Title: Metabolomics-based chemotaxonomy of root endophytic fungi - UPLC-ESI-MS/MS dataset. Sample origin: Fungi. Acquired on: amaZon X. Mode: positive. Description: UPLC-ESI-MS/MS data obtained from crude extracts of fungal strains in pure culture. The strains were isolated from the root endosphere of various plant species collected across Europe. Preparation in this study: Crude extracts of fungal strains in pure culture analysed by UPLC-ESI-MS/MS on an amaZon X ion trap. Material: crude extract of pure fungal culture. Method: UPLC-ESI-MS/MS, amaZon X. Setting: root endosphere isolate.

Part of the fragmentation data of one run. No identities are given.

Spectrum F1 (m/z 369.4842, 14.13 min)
strong (>30%): 269.197 323.209 351.241
medium (5-30%): 173.133 199.065 207.062 217.183 227.132 229.155 245.085 255.175 271.221 309.285 324.250

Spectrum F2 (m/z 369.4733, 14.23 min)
strong (>30%): 187.086 227.153 229.162 255.179 269.185 270.196 309.201 323.265 351.217
medium (5-30%): 161.063 215.087 241.139 271.238 273.108

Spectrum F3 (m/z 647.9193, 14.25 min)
strong (>30%): 385.204 441.284 591.311
medium (5-30%): 235.006 291.046 329.097 347.157 386.166 442.300 479.252 592.304 593.294 613.277
weak (<5%): 536.413

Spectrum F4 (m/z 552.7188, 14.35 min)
strong (>30%): 296.282
medium (5-30%): 282.290 297.278 300.237 534.480
weak (<5%): 270.323 298.238 301.270 516.370 535.551

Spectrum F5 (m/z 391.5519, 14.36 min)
strong (>30%): 148.998 279.068
medium (5-30%): 150.006 166.963
weak (<5%): 112.920 113.141 121.111 167.991 259.818 260.303 260.729 260.983 280.044 281.085

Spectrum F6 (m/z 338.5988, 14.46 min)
strong (>30%): 303.290 321.270
medium (5-30%): 109.121 121.082 135.162 149.136 163.120 177.214 191.157 240.212 247.188 254.277 304.284 322.276

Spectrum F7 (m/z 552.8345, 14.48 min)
strong (>30%): 296.285
medium (5-30%): 282.296 297.244 300.268 327.144 534.415
weak (<5%): 270.206 283.308 301.259 508.358 516.444 533.348 535.510 536.463

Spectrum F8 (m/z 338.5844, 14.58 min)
strong (>30%): 303.303 321.302
medium (5-30%): 121.109 123.112 135.133 149.123 163.168 177.183 191.177 198.193 205.165 226.184 304.264 322.296

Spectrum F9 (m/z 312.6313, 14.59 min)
strong (>30%): 102.075 116.130 122.950 130.051 148.991 157.022 186.142 200.096 228.237 237.991 256.320
medium (5-30%): 173.209 214.229 242.116

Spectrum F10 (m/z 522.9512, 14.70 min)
strong (>30%): 270.330 298.358
medium (5-30%): 299.351
weak (<5%): 268.267 269.259 272.295 283.124 296.323

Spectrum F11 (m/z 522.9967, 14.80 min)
strong (>30%): 270.260 298.355
medium (5-30%): 271.206 296.232 299.354 299.974 399.194 485.241 505.075
weak (<5%): 184.144 305.085 324.127 463.435 506.542

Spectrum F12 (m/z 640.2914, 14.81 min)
strong (>30%): 283.280 311.286 605.442
medium (5-30%): 284.252 312.256 372.303 381.074 526.585 583.364 603.390 604.377 606.386 621.408 638.425
